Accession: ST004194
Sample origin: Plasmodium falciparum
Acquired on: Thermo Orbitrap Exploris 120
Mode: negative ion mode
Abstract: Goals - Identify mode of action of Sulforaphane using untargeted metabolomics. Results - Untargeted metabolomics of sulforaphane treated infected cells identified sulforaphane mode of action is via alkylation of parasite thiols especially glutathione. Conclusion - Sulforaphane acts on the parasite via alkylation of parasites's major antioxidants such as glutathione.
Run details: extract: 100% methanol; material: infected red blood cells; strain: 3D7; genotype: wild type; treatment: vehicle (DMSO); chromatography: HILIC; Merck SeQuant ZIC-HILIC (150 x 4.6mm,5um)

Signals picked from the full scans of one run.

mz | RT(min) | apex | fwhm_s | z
283.256 | 2.66 | 3.4e5 | 17 | -
564.536 | 2.66 | 3.4e5 | 54 | -
754.313 | 2.66 | 2.1e5 | 28 | -
683.489 | 2.66 | 1.4e5 | 25 | -
298.247 | 2.66 | 1.1e5 | 63 | -
633.510 | 2.66 | 8.1e4 | 19 | -
287.238 | 2.66 | 7.7e4 | 10 | -
285.222 | 2.68 | 5.8e5 | 41 | -
283.207 | 2.68 | 5.4e5 | 35 | -
793.561 | 2.68 | 2.6e5 | 136 | -
255.244 | 2.68 | 1.7e5 | 23 | -
330.252 | 2.68 | 1.6e5 | 36 | -
242.221 | 2.68 | 1.4e5 | 31 | -
281.241 | 2.68 | 1.1e5 | 6 | -
309.222 | 2.70 | 1.1e5 | 33 | -
609.510 | 2.70 | 1.1e5 | 35 | -
726.509 | 2.70 | 8.8e4 | 40 | -
831.503 | 2.70 | 7.9e4 | 6 | -
277.217 | 2.71 | 6.4e5 | 34 | 1
685.505 | 2.71 | 3.9e5 | 25 | -
297.280 | 2.71 | 1.7e5 | 31 | -
209.155 | 2.71 | 1.5e5 | 8 | -
562.521 | 2.71 | 1.5e5 | 20 | -
655.495 | 2.71 | 1.2e5 | 39 | -
281.259 | 2.71 | 1.2e5 | 5 | -
82.057 | 2.71 | 1.0e5 | 53 | -
725.514 | 2.71 | 8.7e4 | 7 | -
721.501 | 2.71 | 8.3e4 | 9 | -
419.257 | 2.71 | 8.1e4 | 6 | -
507.273 | 2.71 | 8.0e4 | 6 | -
737.496 | 2.73 | 7.0e5 | 41 | -
280.236 | 2.73 | 6.1e5 | 38 | 1
869.575 | 2.73 | 5.8e5 | 42 | -
91.175 | 2.73 | 5.2e5 | 12 | -
295.228 | 2.73 | 2.3e5 | 33 | -
248.080 | 2.73 | 2.3e5 | 22 | -
213.186 | 2.73 | 2.3e5 | 25 | -
220.147 | 2.73 | 2.2e5 | 23 | -
283.274 | 2.73 | 2.2e5 | 25 | -
327.233 | 2.73 | 1.3e5 | 42 | -
688.524 | 2.73 | 1.1e5 | 39 | -
225.186 | 2.73 | 1.1e5 | 29 | -
153.992 | 2.73 | 1.1e5 | 22 | -
736.530 | 2.73 | 9.8e4 | 12 | -
403.249 | 2.73 | 9.7e4 | 26 | -
659.526 | 2.73 | 9.3e4 | 21 | -
85.029 | 2.73 | 8.4e4 | 8 | -
371.066 | 2.73 | 8.4e4 | 9 | -
313.294 | 2.73 | 7.9e4 | 15 | -
82.281 | 2.73 | 7.2e4 | 12 | -
255.240 | 2.74 | 3.5e5 | 24 | -
662.509 | 2.74 | 3.0e5 | 36 | -
871.591 | 2.74 | 3.0e5 | 41 | -
609.474 | 2.74 | 1.5e5 | 11 | -
688.493 | 2.76 | 4.3e5 | 56 | 1
790.538 | 2.76 | 3.4e5 | 38 | -
896.603 | 2.76 | 2.2e5 | 40 | 1
271.228 | 2.76 | 1.9e5 | 30 | -
306.252 | 2.76 | 1.6e5 | 36 | -
329.249 | 2.77 | 6.7e5 | 35 | -
664.524 | 2.77 | 5.7e5 | 51 | -
312.291 | 2.77 | 4.7e5 | 27 | -
267.233 | 2.77 | 3.0e5 | 33 | -
250.145 | 2.77 | 2.4e5 | 41 | -
270.252 | 2.77 | 2.0e5 | 30 | -
484.276 | 2.77 | 1.9e5 | 17 | -
873.606 | 2.77 | 1.7e5 | 21 | -
752.553 | 2.77 | 1.6e5 | 60 | -
286.226 | 2.77 | 1.5e5 | 44 | -
309.280 | 2.77 | 1.4e5 | 43 | -
686.477 | 2.77 | 1.4e5 | 13 | -
805.580 | 2.77 | 1.3e5 | 45 | -
797.565 | 2.77 | 9.9e4 | 5 | -
311.238 | 2.77 | 9.1e4 | 26 | -
367.224 | 2.77 | 8.6e4 | 8 | -
479.374 | 2.77 | 7.4e4 | 8 | -
197.155 | 2.77 | 7.2e4 | 9 | -
513.311 | 2.77 | 6.2e4 | 10 | -
637.541 | 2.79 | 3.1e5 | 43 | -
195.139 | 2.79 | 2.2e5 | 23 | -
312.299 | 2.79 | 1.8e5 | 38 | -
293.187 | 2.79 | 1.6e5 | 11 | -
94.066 | 2.79 | 8.5e4 | 41 | -
207.139 | 2.79 | 7.5e4 | 30 | -
789.526 | 2.79 | 6.6e4 | 12 | -
722.513 | 2.80 | 5.0e5 | 54 | 1
388.155 | 2.80 | 2.6e5 | 40 | 1
616.471 | 2.80 | 1.6e5 | 27 | -
635.526 | 2.80 | 1.5e5 | 31 | -
802.561 | 2.80 | 1.4e5 | 18 | -
833.575 | 2.80 | 1.1e5 | 43 | -
394.270 | 2.80 | 1.0e5 | 10 | -
395.244 | 2.80 | 8.2e4 | 5 | -
299.149 | 2.80 | 6.3e4 | 9 | -
185.155 | 2.82 | 3.5e5 | 23 | -
835.590 | 2.82 | 3.2e5 | 42 | -
817.544 | 2.82 | 2.9e5 | 37 | -
687.521 | 2.82 | 2.4e5 | 32 | -
597.305 | 2.82 | 2.2e5 | 23 | -
713.537 | 2.82 | 9.5e4 | 20 | -
91.176 | 2.83 | 6.5e5 | 70 | -
257.240 | 2.83 | 5.5e5 | 31 | -
611.526 | 2.83 | 3.9e5 | 37 | 1
796.562 | 2.83 | 3.9e5 | 65 | -
538.522 | 2.83 | 3.5e5 | 48 | 1
255.224 | 2.83 | 3.1e5 | 21 | -
91.287 | 2.83 | 2.9e5 | 49 | -
299.259 | 2.83 | 2.2e5 | 26 | -
524.300 | 2.83 | 1.8e5 | 25 | -
565.540 | 2.83 | 1.7e5 | 25 | -
638.545 | 2.83 | 1.5e5 | 28 | -
895.590 | 2.83 | 9.9e4 | 46 | -
239.202 | 2.83 | 9.9e4 | 27 | -
84.948 | 2.83 | 9.5e4 | 44 | -
579.511 | 2.83 | 8.5e4 | 6 | -
85.172 | 2.83 | 6.7e4 | 33 | -
305.249 | 2.85 | 6.4e5 | 42 | -
806.556 | 2.85 | 5.8e5 | 48 | -
872.603 | 2.85 | 2.9e5 | 44 | -
522.284 | 2.85 | 2.3e5 | 26 | 1
752.525 | 2.85 | 1.6e5 | 32 | -
267.160 | 2.85 | 1.5e5 | 11 | -
90.952 | 2.85 | 1.4e5 | 43 | -
255.247 | 2.85 | 1.2e5 | 21 | -
744.538 | 2.85 | 1.1e5 | 7 | -
206.163 | 2.85 | 9.1e4 | 32 | -
250.153 | 2.86 | 1.4e5 | 26 | -
281.259 | 2.86 | 1.3e5 | 5 | -
337.331 | 2.86 | 1.1e5 | 48 | -
611.490 | 2.86 | 8.9e4 | 37 | -
255.226 | 2.88 | 2.5e5 | 14 | -
639.511 | 2.88 | 1.4e5 | 43 | -
187.134 | 2.88 | 1.2e5 | 11 | -
223.134 | 2.88 | 8.6e4 | 22 | -
780.540 | 2.89 | 2.4e5 | 47 | -
611.403 | 2.89 | 9.8e4 | 27 | -
74.025 | 2.89 | 7.2e4 | 7 | -
125.900 | 2.89 | 6.9e4 | 17 | -
832.572 | 2.91 | 1.9e5 | 37 | -
172.142 | 2.91 | 1.5e5 | 22 | -
651.521 | 2.91 | 1.2e5 | 29 | -
205.123 | 2.91 | 9.9e4 | 17 | -
1007.732 | 2.91 | 9.2e4 | 36 | -
598.308 | 2.91 | 8.6e4 | 10 | -
830.556 | 2.91 | 8.3e4 | 10 | -
753.528 | 2.91 | 7.2e4 | 11 | -
792.557 | 2.92 | 4.1e5 | 139 | -
304.236 | 2.92 | 3.4e5 | 41 | -
791.592 | 2.92 | 1.8e5 | 57 | -
169.123 | 2.92 | 9.6e4 | 31 | -
836.594 | 2.92 | 9.4e4 | 31 | -
215.165 | 2.92 | 7.6e4 | 13 | -
681.531 | 2.92 | 7.0e4 | 15 | -
638.509 | 2.94 | 5.7e5 | 49 | -
804.576 | 2.94 | 2.7e5 | 44 | -
315.196 | 2.94 | 2.7e5 | 25 | -
647.466 | 2.94 | 1.3e5 | 50 | -
639.558 | 2.94 | 1.2e5 | 41 | -
201.150 | 2.94 | 8.9e4 | 20 | -
313.238 | 2.94 | 7.2e4 | 14 | -
644.599 | 2.95 | 6.5e5 | 55 | 1
870.587 | 2.95 | 6.1e5 | 51 | -
599.320 | 2.95 | 5.5e5 | 31 | 1
114.936 | 2.95 | 3.8e5 | 71 | -
801.577 | 2.95 | 3.1e5 | 34 | -
618.583 | 2.95 | 2.3e5 | 51 | -
313.181 | 2.95 | 2.1e5 | 21 | -
728.524 | 2.95 | 2.0e5 | 55 | -
735.530 | 2.95 | 1.9e5 | 37 | 1
79.391 | 2.95 | 1.1e5 | 55 | -
293.165 | 2.95 | 9.1e4 | 8 | -
307.212 | 2.95 | 8.7e4 | 24 | -
759.519 | 2.95 | 8.7e4 | 15 | -
76.970 | 2.95 | 8.7e4 | 16 | -
592.568 | 2.95 | 8.1e4 | 24 | -
372.222 | 2.95 | 7.9e4 | 12 | -
128.035 | 2.95 | 7.8e4 | 16 | -
675.487 | 2.95 | 7.1e4 | 4 | -
317.212 | 2.97 | 2.7e5 | 24 | -
295.183 | 2.97 | 2.2e5 | 8 | -
316.200 | 2.97 | 9.7e4 | 12 | -
102.056 | 2.97 | 9.6e4 | 31 | -
197.155 | 2.97 | 9.1e4 | 8 | -
185.118 | 2.97 | 7.6e4 | 12 | -
235.170 | 2.97 | 7.5e4 | 30 | -
302.221 | 2.98 | 3.7e5 | 30 | -
336.327 | 2.98 | 3.5e5 | 50 | -
807.559 | 2.98 | 2.8e5 | 44 | 1
253.145 | 2.98 | 1.4e5 | 36 | -
781.543 | 2.98 | 1.2e5 | 46 | -
171.066 | 2.98 | 9.9e4 | 8 | -
311.238 | 2.98 | 8.1e4 | 12 | -
834.587 | 3.00 | 5.0e5 | 154 | -
196.984 | 3.00 | 1.8e5 | 56 | -
199.134 | 3.00 | 9.3e4 | 29 | -
956.693 | 3.00 | 8.0e4 | 10 | -
82.505 | 3.00 | 7.9e4 | 36 | -
571.289 | 3.01 | 1.5e5 | 20 | -
690.508 | 3.01 | 8.6e4 | 12 | -
538.511 | 3.01 | 7.1e4 | 8 | -
